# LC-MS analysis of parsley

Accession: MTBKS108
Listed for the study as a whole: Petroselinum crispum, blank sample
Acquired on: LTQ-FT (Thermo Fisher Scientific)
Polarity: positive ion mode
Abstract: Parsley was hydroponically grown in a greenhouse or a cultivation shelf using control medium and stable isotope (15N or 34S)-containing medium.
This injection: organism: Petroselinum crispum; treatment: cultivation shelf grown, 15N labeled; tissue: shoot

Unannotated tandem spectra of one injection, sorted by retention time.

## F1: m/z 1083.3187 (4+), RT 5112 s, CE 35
415.2493: 17%; 852.1436: 22%; 916.9817: 46%; 917.7179: 80%; 918.5900: 19%; 1247.0133: 36%; 1247.7163: 96%; 1248.4604: 32%; 1271.4148: 33%; 1304.8921: 100%

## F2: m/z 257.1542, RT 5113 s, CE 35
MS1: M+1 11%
131.0232: 63%; 141.0365: 63%; 145.0466: 47%; 155.0895: 36%; 159.0994: 54%; 169.0449: 64%; 172.0309: 100%; 173.0604: 49%; 187.0543: 38%; 239.2253: 31%

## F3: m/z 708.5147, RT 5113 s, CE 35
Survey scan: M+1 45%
607.2942: 11%; 663.4805: 100%; 689.9985: 4%

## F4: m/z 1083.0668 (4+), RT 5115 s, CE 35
415.2054: 19%; 851.2937: 19%; 916.7264: 36%; 917.4141: 58%; 918.0254: 22%; 1247.2374: 86%; 1248.0199: 49%; 1271.3911: 53%; 1304.8247: 100%; 1333.6846: 11%

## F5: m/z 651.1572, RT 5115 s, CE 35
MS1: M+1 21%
271.1366: 100%; 403.2874: 2%; 433.0978: 6%; 475.3249: 4%; 519.2450: 69%; 565.0754: 6%; 633.4341: 5%

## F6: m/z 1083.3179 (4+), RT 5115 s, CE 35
415.2399: 20%; 851.6051: 23%; 852.7527: 18%; 917.3269: 77%; 918.1710: 42%; 1247.4421: 99%; 1248.1031: 62%; 1248.7555: 26%; 1271.7925: 33%; 1304.9508: 100%

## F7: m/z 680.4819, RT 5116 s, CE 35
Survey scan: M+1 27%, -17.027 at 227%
371.1932: 34%; 531.4517: 43%; 572.4260: 36%; 577.8492: 34%; 594.2565: 56%; 630.2678: 40%; 656.6574: 80%; 661.6777: 100%; 662.4504: 72%; 663.4077: 78%

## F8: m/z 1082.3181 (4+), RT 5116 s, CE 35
900.9358: 25%; 917.7336: 62%; 1237.8245: 27%; 1246.4508: 100%; 1247.2478: 90%; 1270.7515: 33%; 1303.6699: 96%; 1304.2917: 59%; 1312.8673: 36%; 1908.9891: 26%

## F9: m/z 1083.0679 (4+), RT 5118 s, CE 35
415.2863: 18%; 916.8103: 33%; 917.5026: 67%; 918.2930: 20%; 1247.0613: 88%; 1247.7771: 79%; 1248.5243: 17%; 1260.9917: 14%; 1271.4539: 47%; 1304.7942: 100%

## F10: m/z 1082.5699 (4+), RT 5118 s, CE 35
908.6287: 9%; 917.0708: 51%; 918.0201: 11%; 938.5037: 12%; 1246.4753: 23%; 1247.5331: 50%; 1270.6565: 23%; 1295.2257: 8%; 1304.3174: 100%; 1305.0610: 8%

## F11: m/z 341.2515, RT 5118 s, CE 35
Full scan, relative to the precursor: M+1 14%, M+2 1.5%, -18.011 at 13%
121.0639: 5%; 135.0748: 7%; 187.0725: 2%; 231.1358: 7%; 245.2092: 3%; 247.2790: 7%; 299.2184: 3%; 305.3082: 2%; 323.3215: 100%

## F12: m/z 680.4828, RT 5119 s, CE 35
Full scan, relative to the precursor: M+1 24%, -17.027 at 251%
221.1291: 31%; 272.2269: 34%; 301.1550: 42%; 350.6525: 42%; 371.1304: 27%; 463.2043: 35%; 639.1366: 31%; 662.3253: 100%; 663.2199: 53%; 664.6739: 50%

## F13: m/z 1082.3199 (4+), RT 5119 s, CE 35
415.5345: 28%; 700.3347: 17%; 916.9576: 97%; 1063.8003: 16%; 1246.7167: 100%; 1247.3169: 73%; 1271.0203: 24%; 1288.9001: 21%; 1304.0510: 64%; 1306.4207: 18%

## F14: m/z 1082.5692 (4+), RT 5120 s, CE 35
850.9458: 17%; 852.2131: 16%; 916.0919: 14%; 916.9833: 44%; 1040.4951: 14%; 1246.9546: 40%; 1247.6669: 29%; 1271.0095: 15%; 1304.2625: 100%; 1304.9719: 13%

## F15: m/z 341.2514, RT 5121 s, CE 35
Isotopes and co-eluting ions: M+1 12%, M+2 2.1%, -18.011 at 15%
109.0520: 3%; 120.9419: 4%; 134.9707: 8%; 149.0253: 3%; 169.0434: 3%; 231.1819: 4%; 245.2673: 3%; 247.2377: 8%; 305.2826: 3%; 323.2830: 100%

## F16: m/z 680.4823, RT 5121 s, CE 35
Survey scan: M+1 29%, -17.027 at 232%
301.3312: 95%; 409.2512: 40%; 613.2054: 45%; 625.5128: 45%; 627.3732: 88%; 632.4500: 43%; 643.2050: 50%; 661.6920: 67%; 662.6990: 100%; 671.6855: 45%

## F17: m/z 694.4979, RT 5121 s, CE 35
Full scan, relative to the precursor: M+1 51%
607.4810: 6%; 663.4630: 100%

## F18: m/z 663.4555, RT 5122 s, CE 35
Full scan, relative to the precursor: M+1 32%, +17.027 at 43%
495.2432: 4%; 496.3395: 3%; 551.3452: 43%; 552.3295: 36%; 607.3682: 100%; 608.3458: 100%

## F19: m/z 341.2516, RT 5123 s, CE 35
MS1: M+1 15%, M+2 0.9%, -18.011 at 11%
109.0029: 2%; 121.0061: 4%; 134.9891: 7%; 149.0680: 3%; 231.1166: 5%; 245.2177: 2%; 247.2672: 10%; 299.2637: 3%; 305.3241: 4%; 323.3306: 100%

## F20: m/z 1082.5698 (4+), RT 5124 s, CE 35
415.3399: 20%; 916.7301: 38%; 917.6132: 50%; 1016.2360: 17%; 1238.5374: 17%; 1246.9670: 100%; 1247.7257: 26%; 1260.3308: 13%; 1304.0492: 14%; 1304.7531: 31%

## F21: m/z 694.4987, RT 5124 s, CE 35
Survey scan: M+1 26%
607.4029: 6%; 663.3925: 100%

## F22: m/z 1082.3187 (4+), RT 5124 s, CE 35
736.4219: 25%; 909.6625: 23%; 917.3003: 100%; 1237.9740: 40%; 1245.3872: 25%; 1246.7673: 76%; 1270.7424: 70%; 1303.9924: 34%; 1305.1453: 35%; 1312.8009: 23%

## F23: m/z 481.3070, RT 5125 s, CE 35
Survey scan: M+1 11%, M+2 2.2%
339.3983: 51%; 419.1084: 3%; 463.2701: 100%

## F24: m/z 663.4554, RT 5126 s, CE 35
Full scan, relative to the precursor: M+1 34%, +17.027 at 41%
495.3742: 4%; 551.4201: 44%; 607.3557: 100%

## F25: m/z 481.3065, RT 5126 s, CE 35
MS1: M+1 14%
317.2801: 2%; 320.9524: 2%; 339.3954: 68%; 393.4466: 2%; 419.3271: 10%; 425.2015: 2%; 437.2649: 2%; 462.7687: 10%; 463.3725: 100%

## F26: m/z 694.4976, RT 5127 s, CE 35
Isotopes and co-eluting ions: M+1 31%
607.3809: 5%; 663.3943: 100%

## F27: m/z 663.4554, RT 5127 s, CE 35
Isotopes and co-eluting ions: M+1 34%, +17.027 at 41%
495.3870: 4%; 496.4142: 6%; 551.3348: 30%; 552.4042: 42%; 606.7922: 6%; 607.4012: 79%; 608.4644: 100%; 646.4943: 2%

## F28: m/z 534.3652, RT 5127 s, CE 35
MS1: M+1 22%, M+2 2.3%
248.9391: 17%; 420.7775: 17%; 430.4705: 20%; 462.4221: 22%; 491.2971: 28%; 516.4154: 100%; 517.2535: 17%; 519.2446: 47%; 525.4594: 25%; 529.5872: 18%

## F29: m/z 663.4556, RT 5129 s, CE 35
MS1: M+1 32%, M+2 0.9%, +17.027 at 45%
495.4602: 3%; 551.2667: 42%; 607.4179: 100%

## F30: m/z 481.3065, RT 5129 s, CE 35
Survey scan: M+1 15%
317.3026: 3%; 339.3603: 88%; 407.3805: 2%; 419.2667: 6%; 462.7000: 6%; 463.3081: 100%

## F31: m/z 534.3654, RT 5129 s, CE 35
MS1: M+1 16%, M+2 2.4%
228.1658: 31%; 351.4062: 29%; 395.1090: 29%; 422.4706: 29%; 429.3945: 29%; 473.3773: 69%; 488.3578: 42%; 499.7057: 48%; 502.4812: 26%; 516.2719: 100%

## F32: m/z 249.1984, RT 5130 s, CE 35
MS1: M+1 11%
104.9279: 47%; 122.9378: 100%; 173.0688: 2%

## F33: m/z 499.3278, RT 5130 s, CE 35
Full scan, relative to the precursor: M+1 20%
245.2647: 19%; 335.3915: 11%; 337.3775: 100%; 353.3579: 14%; 371.3101: 17%; 391.3165: 8%; 407.4601: 8%; 445.4556: 43%; 463.5371: 34%; 481.2648: 64%

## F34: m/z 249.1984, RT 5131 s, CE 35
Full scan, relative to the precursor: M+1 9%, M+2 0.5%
104.9277: 46%; 122.9396: 100%

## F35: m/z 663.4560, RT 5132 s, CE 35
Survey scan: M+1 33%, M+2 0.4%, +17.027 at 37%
495.3812: 5%; 551.3317: 48%; 607.3720: 100%

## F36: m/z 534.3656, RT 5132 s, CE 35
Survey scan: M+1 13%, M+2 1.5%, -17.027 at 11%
310.3121: 25%; 410.3373: 43%; 415.0119: 40%; 466.6891: 25%; 467.3182: 27%; 493.0965: 25%; 516.3927: 100%; 518.3256: 35%; 519.3829: 31%; 520.0573: 23%

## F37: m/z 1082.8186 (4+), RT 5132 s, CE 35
415.3930: 21%; 850.9160: 23%; 917.1094: 96%; 918.0756: 31%; 1246.9818: 81%; 1247.7041: 51%; 1248.7968: 23%; 1304.3590: 100%; 1305.0784: 33%; 1313.1055: 24%

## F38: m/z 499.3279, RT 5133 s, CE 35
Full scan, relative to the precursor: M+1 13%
245.2127: 13%; 263.3064: 7%; 337.3371: 100%; 353.4094: 13%; 371.3678: 29%; 389.2238: 8%; 425.3169: 6%; 445.4712: 28%; 463.4359: 27%; 481.3169: 68%

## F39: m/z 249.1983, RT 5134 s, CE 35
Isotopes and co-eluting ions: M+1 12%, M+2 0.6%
104.9374: 47%; 122.9163: 100%

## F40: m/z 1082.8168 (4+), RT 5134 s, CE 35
415.2353: 37%; 851.4015: 36%; 916.5629: 35%; 917.3451: 100%; 1246.5715: 42%; 1247.4430: 81%; 1270.9302: 40%; 1304.1508: 67%; 1304.9282: 43%; 1313.3276: 23%

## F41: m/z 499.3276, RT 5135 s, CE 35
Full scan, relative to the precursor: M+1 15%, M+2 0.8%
245.2562: 10%; 263.1678: 16%; 337.3842: 100%; 353.4210: 23%; 371.3530: 26%; 407.2187: 13%; 425.4706: 8%; 445.3518: 37%; 463.3673: 26%; 481.3355: 57%

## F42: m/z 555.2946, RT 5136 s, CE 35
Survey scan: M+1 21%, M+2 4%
327.2431: 4%; 355.0311: 3%; 433.4248: 6%; 509.2874: 4%; 518.5999: 5%; 536.4838: 100%; 537.5477: 44%; 546.6447: 2%

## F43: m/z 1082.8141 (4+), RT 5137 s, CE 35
852.4299: 20%; 916.7776: 64%; 917.4910: 90%; 918.2592: 29%; 1246.5013: 28%; 1247.3087: 100%; 1248.1368: 21%; 1271.1548: 14%; 1304.6537: 96%; 1377.4111: 14%

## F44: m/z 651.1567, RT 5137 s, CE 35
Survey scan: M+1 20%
271.1393: 100%; 433.0861: 6%; 475.1235: 5%; 519.1646: 68%; 565.1195: 7%; 632.9067: 5%

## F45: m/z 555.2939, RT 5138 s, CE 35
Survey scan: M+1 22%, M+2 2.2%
280.2796: 2%; 379.3093: 3%; 425.4231: 3%; 437.2758: 2%; 498.4062: 3%; 511.6179: 2%; 518.5328: 11%; 536.5278: 100%; 537.5436: 51%; 545.3428: 2%

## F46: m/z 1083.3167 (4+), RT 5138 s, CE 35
415.2987: 21%; 852.2556: 27%; 917.3645: 96%; 918.1852: 28%; 1238.6042: 34%; 1247.5310: 100%; 1248.3037: 66%; 1271.6644: 44%; 1304.9270: 90%; 1305.6240: 20%

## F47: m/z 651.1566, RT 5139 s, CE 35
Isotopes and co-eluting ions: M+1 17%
271.0835: 100%; 433.2443: 4%; 475.1422: 5%; 519.2270: 73%; 565.1498: 7%; 632.3937: 2%; 633.4625: 3%

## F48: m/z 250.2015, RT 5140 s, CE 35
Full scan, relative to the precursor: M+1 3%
104.9240: 50%; 105.9254: 20%; 122.9324: 100%; 124.0090: 43%

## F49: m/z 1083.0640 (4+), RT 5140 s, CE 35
515.4328: 13%; 851.1151: 11%; 852.2538: 20%; 917.3822: 77%; 918.0807: 17%; 1247.3584: 100%; 1248.2729: 49%; 1271.4370: 30%; 1304.7651: 98%; 1334.1052: 30%

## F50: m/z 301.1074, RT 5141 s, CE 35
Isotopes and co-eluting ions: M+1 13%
233.0379: 100%

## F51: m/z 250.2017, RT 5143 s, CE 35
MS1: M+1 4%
104.9497: 46%; 105.9867: 19%; 122.9419: 100%; 124.0187: 40%

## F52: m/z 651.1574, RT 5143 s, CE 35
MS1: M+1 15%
271.0448: 100%; 433.1564: 3%; 475.2457: 3%; 519.2178: 72%; 565.1689: 5%; 632.3600: 3%; 633.3958: 4%

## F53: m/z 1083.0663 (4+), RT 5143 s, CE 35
415.3697: 11%; 852.3409: 10%; 917.2112: 87%; 918.1124: 27%; 1029.6877: 9%; 1247.0083: 52%; 1247.8887: 88%; 1271.4320: 35%; 1304.7858: 100%; 1313.6938: 10%

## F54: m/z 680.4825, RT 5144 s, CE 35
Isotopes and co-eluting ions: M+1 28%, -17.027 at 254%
300.9146: 76%; 367.2479: 34%; 423.3684: 31%; 483.2990: 27%; 494.5262: 27%; 547.2689: 32%; 559.4070: 29%; 661.8986: 66%; 662.5212: 100%; 670.6215: 40%

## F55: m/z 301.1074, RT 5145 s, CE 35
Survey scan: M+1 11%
232.9935: 100%

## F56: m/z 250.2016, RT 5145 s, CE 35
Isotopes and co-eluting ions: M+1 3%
104.8936: 47%; 106.0218: 17%; 122.9731: 100%; 123.9599: 34%

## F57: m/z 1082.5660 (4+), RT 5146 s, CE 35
916.4819: 52%; 917.2739: 100%; 1179.8701: 24%; 1246.6064: 67%; 1247.2627: 60%; 1255.1128: 23%; 1303.9594: 45%; 1304.7505: 66%; 1333.4985: 18%; 1334.4259: 21%

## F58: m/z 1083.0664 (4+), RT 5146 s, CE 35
415.3024: 23%; 851.3591: 19%; 852.5912: 24%; 916.9338: 30%; 917.5425: 48%; 918.2385: 24%; 1247.4591: 100%; 1248.3472: 27%; 1271.4512: 31%; 1304.7324: 63%

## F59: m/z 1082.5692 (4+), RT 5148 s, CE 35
729.4938: 12%; 852.1844: 32%; 860.1034: 16%; 908.7622: 17%; 917.0730: 50%; 1246.5442: 56%; 1247.2616: 100%; 1255.6125: 28%; 1304.3723: 92%; 1333.9995: 35%

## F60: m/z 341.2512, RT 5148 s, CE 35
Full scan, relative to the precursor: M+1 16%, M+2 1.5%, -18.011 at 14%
108.9734: 2%; 121.0139: 4%; 135.0460: 5%; 187.1032: 2%; 231.2304: 2%; 245.2159: 2%; 247.2321: 10%; 299.2376: 3%; 305.3329: 3%; 323.3412: 100%

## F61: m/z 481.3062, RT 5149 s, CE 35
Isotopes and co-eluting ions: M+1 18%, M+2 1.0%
339.3134: 36%; 340.4045: 63%; 420.3373: 2%; 436.1424: 6%; 463.2404: 39%; 464.3418: 100%

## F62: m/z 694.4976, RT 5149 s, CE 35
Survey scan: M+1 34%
607.3369: 8%; 662.8941: 6%; 663.5339: 100%

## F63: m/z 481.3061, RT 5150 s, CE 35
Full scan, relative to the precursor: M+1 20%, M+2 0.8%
339.3151: 87%; 340.2635: 2%; 419.3440: 7%; 463.3284: 100%

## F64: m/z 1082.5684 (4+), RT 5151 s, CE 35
851.7826: 15%; 869.5961: 12%; 917.1244: 100%; 1039.8439: 20%; 1246.9355: 45%; 1247.9775: 34%; 1271.1332: 20%; 1304.3481: 55%; 1333.8071: 22%; 1376.9799: 14%

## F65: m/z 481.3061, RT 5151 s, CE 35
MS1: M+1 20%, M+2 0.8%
339.3524: 67%; 340.3809: 65%; 370.1149: 3%; 419.0110: 4%; 420.4686: 5%; 446.4105: 2%; 463.2374: 82%; 464.2496: 100%

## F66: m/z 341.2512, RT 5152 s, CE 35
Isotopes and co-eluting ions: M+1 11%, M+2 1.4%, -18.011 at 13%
121.0027: 4%; 134.9816: 4%; 149.0594: 3%; 245.2556: 3%; 299.2098: 3%; 305.2741: 2%; 323.2664: 100%

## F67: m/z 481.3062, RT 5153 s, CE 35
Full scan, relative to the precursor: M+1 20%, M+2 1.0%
339.3323: 78%; 419.2657: 9%; 463.3564: 100%

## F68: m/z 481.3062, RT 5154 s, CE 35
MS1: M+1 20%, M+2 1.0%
281.1395: 3%; 339.3171: 39%; 417.3547: 2%; 419.2692: 3%; 420.1824: 3%; 463.2542: 63%; 464.2339: 100%

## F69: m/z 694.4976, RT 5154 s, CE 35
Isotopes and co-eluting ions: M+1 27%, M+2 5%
607.3898: 7%; 663.4508: 100%

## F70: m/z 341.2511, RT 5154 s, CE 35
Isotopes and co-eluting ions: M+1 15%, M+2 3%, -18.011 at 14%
121.0421: 5%; 135.1265: 5%; 173.0373: 2%; 247.3108: 6%; 299.2635: 2%; 305.3045: 2%; 323.2744: 100%

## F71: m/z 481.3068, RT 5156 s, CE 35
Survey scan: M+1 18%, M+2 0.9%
339.3458: 77%; 419.2647: 7%; 463.3159: 100%

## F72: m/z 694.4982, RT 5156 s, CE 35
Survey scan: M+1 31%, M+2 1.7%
607.4695: 5%; 663.3979: 100%

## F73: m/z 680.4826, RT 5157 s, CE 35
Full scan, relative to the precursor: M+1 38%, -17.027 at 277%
401.4186: 60%; 512.9698: 33%; 520.7372: 27%; 521.5346: 48%; 538.7017: 29%; 590.2339: 33%; 604.3240: 45%; 643.3342: 50%; 662.0941: 100%; 663.1091: 89%

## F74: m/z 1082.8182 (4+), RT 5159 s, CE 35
415.3979: 14%; 851.7451: 12%; 917.1926: 75%; 918.3102: 15%; 1246.1289: 11%; 1247.0935: 100%; 1247.8383: 35%; 1260.8839: 13%; 1271.2693: 25%; 1304.6472: 85%

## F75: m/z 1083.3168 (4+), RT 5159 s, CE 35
415.3161: 23%; 852.0199: 17%; 916.7043: 25%; 917.4397: 54%; 918.0414: 39%; 1247.0769: 34%; 1247.9583: 100%; 1271.7854: 35%; 1305.0680: 90%; 1334.3619: 12%

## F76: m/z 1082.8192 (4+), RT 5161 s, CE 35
415.3550: 10%; 851.7126: 10%; 903.5256: 9%; 916.9430: 27%; 917.6459: 30%; 1117.4867: 11%; 1247.0386: 42%; 1247.7949: 29%; 1271.4252: 19%; 1304.5956: 100%

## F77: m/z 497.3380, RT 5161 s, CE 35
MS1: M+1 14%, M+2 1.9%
184.9847: 100%; 441.1439: 3%; 479.4819: 70%

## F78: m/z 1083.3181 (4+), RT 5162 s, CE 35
415.1770: 17%; 852.3760: 25%; 916.9126: 32%; 917.7098: 79%; 1238.5891: 13%; 1247.5416: 84%; 1248.2922: 75%; 1271.6216: 33%; 1305.0234: 100%; 1334.5892: 14%

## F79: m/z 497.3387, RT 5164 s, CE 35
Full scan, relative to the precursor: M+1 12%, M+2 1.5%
183.9973: 3%; 185.0240: 100%; 479.4808: 72%

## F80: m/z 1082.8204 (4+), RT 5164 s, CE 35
415.1926: 18%; 851.9200: 14%; 916.8800: 38%; 917.5621: 60%; 1247.2740: 100%; 1248.3278: 10%; 1271.3354: 46%; 1304.0369: 7%; 1304.7103: 68%; 1313.4087: 12%

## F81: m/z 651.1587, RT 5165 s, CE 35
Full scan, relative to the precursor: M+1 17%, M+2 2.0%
271.0865: 100%; 403.1970: 2%; 433.0052: 6%; 475.2259: 3%; 491.1487: 2%; 492.4490: 4%; 519.1132: 66%; 565.2121: 9%; 632.4069: 3%

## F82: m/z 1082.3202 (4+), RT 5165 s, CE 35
851.0988: 30%; 916.5673: 39%; 1021.8378: 18%; 1227.3192: 17%; 1246.6189: 100%; 1303.9636: 53%; 1304.6084: 18%; 1377.0182: 38%; 1561.3914: 17%; 1589.0398: 17%

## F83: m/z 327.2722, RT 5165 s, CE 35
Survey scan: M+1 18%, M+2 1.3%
129.0236: 6%; 213.0756: 5%; 227.1131: 5%; 228.1842: 5%; 249.2865: 7%; 282.2871: 5%; 292.2566: 4%; 309.2421: 44%; 310.2421: 100%; 311.1139: 5%

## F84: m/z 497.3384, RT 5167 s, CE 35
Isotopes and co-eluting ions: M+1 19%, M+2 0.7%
185.0399: 100%; 441.4001: 2%; 479.4914: 67%

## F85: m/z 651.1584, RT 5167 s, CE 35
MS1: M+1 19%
271.0942: 100%; 433.1520: 5%; 475.0970: 3%; 492.4423: 4%; 519.1423: 74%; 565.1401: 5%; 632.6667: 5%; 633.5792: 3%

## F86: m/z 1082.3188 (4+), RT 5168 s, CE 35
415.3792: 12%; 851.4020: 19%; 917.2058: 97%; 918.1886: 17%; 1247.0414: 44%; 1247.8905: 100%; 1271.7905: 32%; 1304.9204: 80%; 1313.2988: 12%; 1334.3201: 18%

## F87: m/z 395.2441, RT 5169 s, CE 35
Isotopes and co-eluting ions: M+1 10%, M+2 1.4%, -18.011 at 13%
146.9815: 9%; 231.1264: 12%; 233.2681: 8%; 275.2309: 10%; 323.3901: 10%; 341.2361: 12%; 348.3411: 15%; 349.1952: 10%; 359.3149: 40%; 377.2745: 100%

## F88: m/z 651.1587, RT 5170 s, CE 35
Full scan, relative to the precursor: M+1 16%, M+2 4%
271.0732: 100%; 433.1589: 5%; 475.2144: 3%; 492.4432: 3%; 519.1275: 63%; 565.1878: 8%; 632.4282: 3%; 633.4217: 3%

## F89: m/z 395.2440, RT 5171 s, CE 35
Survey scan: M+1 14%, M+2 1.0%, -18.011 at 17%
146.9353: 10%; 215.2404: 5%; 231.1445: 9%; 233.2131: 8%; 275.1914: 14%; 341.2990: 20%; 348.3283: 8%; 349.2490: 8%; 359.2973: 47%; 377.2377: 100%

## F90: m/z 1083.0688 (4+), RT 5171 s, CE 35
415.3955: 14%; 852.0867: 39%; 917.2651: 100%; 918.0824: 26%; 1247.1193: 58%; 1247.7621: 74%; 1248.3999: 21%; 1271.7091: 22%; 1304.8096: 89%; 1334.1049: 33%

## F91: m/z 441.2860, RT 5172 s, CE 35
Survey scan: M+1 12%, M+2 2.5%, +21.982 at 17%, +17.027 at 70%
173.1970: 8%; 291.2410: 7%; 320.9968: 9%; 327.3411: 13%; 367.9369: 47%; 377.2888: 21%; 384.6729: 11%; 389.1485: 12%; 395.3697: 100%; 432.4930: 7%

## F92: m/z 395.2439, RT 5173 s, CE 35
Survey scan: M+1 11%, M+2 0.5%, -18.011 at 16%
213.2628: 7%; 215.2582: 9%; 231.1235: 12%; 233.2370: 7%; 275.2773: 15%; 323.1053: 8%; 348.3001: 14%; 359.2286: 63%; 376.7845: 15%; 377.4105: 100%

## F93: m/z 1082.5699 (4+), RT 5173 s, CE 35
851.5211: 32%; 916.8193: 61%; 917.4669: 23%; 1246.0665: 21%; 1247.0411: 100%; 1247.8076: 25%; 1270.9890: 23%; 1303.7131: 18%; 1304.8132: 68%; 1313.0205: 16%

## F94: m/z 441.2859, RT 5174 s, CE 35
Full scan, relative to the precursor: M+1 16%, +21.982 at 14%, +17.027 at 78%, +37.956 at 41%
254.2725: 9%; 268.9605: 9%; 355.9698: 6%; 359.2177: 41%; 377.3130: 36%; 381.1829: 18%; 395.2799: 100%; 423.3409: 65%

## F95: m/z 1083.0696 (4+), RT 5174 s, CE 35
415.1868: 18%; 852.4668: 17%; 916.7927: 24%; 917.6475: 65%; 1238.4243: 10%; 1247.2468: 43%; 1247.9028: 55%; 1248.6357: 11%; 1271.4551: 35%; 1304.8579: 100%

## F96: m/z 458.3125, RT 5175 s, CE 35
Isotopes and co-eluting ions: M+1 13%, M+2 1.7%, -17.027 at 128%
221.0905: 13%; 240.8361: 12%; 303.3343: 15%; 359.3790: 82%; 377.3598: 71%; 378.3725: 13%; 395.1895: 100%; 408.0231: 15%; 439.7343: 19%; 441.1200: 24%

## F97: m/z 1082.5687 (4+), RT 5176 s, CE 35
415.2319: 19%; 851.7075: 17%; 917.3066: 72%; 1117.3767: 17%; 1246.3334: 30%; 1247.2710: 100%; 1271.2327: 29%; 1304.3057: 65%; 1333.9053: 17%; 1979.6046: 17%

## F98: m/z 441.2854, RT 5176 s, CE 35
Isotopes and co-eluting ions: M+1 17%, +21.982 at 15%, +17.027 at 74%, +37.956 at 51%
359.3193: 34%; 367.8987: 34%; 377.3324: 33%; 383.4637: 8%; 385.1415: 15%; 395.3004: 100%; 413.1183: 23%; 422.7896: 17%; 423.4156: 22%; 431.7569: 8%

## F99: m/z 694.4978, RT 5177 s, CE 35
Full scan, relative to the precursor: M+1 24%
607.5130: 5%; 663.3867: 100%

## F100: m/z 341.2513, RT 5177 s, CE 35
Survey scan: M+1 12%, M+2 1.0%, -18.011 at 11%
106.9648: 2%; 121.0034: 4%; 135.0973: 3%; 157.0848: 2%; 169.0442: 3%; 245.2916: 3%; 299.2792: 2%; 305.2675: 4%; 313.3832: 2%; 323.2834: 100%

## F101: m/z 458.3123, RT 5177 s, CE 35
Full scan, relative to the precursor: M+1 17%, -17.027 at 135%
233.2446: 10%; 253.1899: 13%; 316.3725: 10%; 359.3408: 22%; 377.3261: 55%; 383.2695: 10%; 388.3988: 11%; 395.3416: 100%; 413.3547: 16%; 440.3907: 60%

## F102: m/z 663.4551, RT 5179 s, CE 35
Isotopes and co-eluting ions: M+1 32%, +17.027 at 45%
495.3657: 4%; 551.4133: 41%; 607.3690: 100%

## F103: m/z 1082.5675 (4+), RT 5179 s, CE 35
851.0056: 32%; 916.7664: 55%; 917.3665: 27%; 1246.3997: 43%; 1247.3958: 91%; 1270.9371: 18%; 1271.7136: 19%; 1304.0250: 30%; 1304.7798: 100%; 1333.7056: 29%

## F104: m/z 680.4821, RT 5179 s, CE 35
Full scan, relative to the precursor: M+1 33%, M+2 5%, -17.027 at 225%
301.1484: 50%; 439.1559: 31%; 459.1390: 33%; 460.4919: 46%; 475.3405: 28%; 489.4150: 28%; 546.8357: 62%; 549.0479: 68%; 603.4995: 30%; 662.6288: 100%

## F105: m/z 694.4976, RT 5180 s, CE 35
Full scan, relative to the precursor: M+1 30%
607.3584: 6%; 663.3729: 100%

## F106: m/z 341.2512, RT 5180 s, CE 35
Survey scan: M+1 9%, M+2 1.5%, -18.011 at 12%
121.0131: 4%; 135.0827: 5%; 149.0774: 3%; 157.0519: 3%; 245.2331: 2%; 247.2824: 9%; 299.3131: 3%; 305.2643: 4%; 313.2978: 3%; 323.3542: 100%

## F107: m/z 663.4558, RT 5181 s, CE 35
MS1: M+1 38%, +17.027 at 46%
495.4312: 5%; 551.3818: 44%; 607.3719: 100%

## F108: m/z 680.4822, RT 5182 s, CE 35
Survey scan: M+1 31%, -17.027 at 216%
301.1093: 100%; 379.2147: 26%; 459.9806: 51%; 499.5429: 32%; 519.3931: 22%; 627.3478: 23%; 632.3219: 33%; 638.6802: 25%; 648.2022: 25%; 662.4704: 64%

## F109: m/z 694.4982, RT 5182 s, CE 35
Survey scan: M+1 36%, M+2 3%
607.4515: 4%; 663.4080: 100%

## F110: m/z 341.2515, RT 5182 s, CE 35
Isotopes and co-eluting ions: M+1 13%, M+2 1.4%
107.0075: 3%; 120.9837: 4%; 135.1438: 4%; 169.0165: 3%; 173.0412: 3%; 245.2845: 4%; 247.3048: 7%; 299.3238: 2%; 305.3105: 3%; 323.3205: 100%

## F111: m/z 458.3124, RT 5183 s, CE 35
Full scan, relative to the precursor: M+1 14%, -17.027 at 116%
193.1476: 15%; 313.6654: 22%; 359.2874: 60%; 375.4104: 11%; 377.3799: 41%; 378.2761: 14%; 395.2341: 100%; 422.7853: 15%; 440.4284: 52%; 441.3571: 12%

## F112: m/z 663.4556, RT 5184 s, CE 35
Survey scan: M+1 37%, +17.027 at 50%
495.3348: 5%; 551.2795: 44%; 607.3555: 100%

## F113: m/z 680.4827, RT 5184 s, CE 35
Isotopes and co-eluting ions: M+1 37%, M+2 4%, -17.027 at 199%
301.1790: 47%; 493.4692: 51%; 598.8173: 51%; 624.3304: 44%; 644.2328: 43%; 648.5809: 87%; 650.6005: 44%; 659.6954: 41%; 662.4140: 100%; 663.6853: 39%

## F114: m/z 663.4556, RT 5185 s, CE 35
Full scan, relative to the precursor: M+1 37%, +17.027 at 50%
495.3345: 4%; 496.3594: 5%; 551.3367: 35%; 552.4501: 39%; 607.3668: 81%; 608.3812: 100%

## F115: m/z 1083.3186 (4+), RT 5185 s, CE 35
415.3638: 17%; 852.2207: 13%; 917.7762: 100%; 1117.5637: 12%; 1247.5803: 85%; 1248.4061: 49%; 1271.3677: 15%; 1272.0175: 40%; 1305.0547: 92%; 1334.0544: 14%

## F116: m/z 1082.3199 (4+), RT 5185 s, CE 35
916.5264: 26%; 917.3054: 21%; 977.3993: 9%; 1063.6163: 11%; 1064.6733: 13%; 1179.1110: 10%; 1237.5212: 9%; 1247.2451: 57%; 1304.1040: 100%; 1377.7614: 9%

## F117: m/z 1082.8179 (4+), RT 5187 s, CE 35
415.0949: 21%; 851.3933: 20%; 916.9435: 37%; 917.6708: 57%; 1246.9480: 75%; 1247.7200: 62%; 1248.5212: 16%; 1304.1846: 34%; 1304.8662: 100%; 1333.6284: 20%

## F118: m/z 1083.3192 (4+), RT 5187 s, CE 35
415.3952: 20%; 851.4346: 17%; 917.0752: 43%; 917.7512: 73%; 1247.4995: 94%; 1248.3755: 63%; 1271.4363: 19%; 1272.1864: 14%; 1305.0917: 100%; 1313.5358: 19%
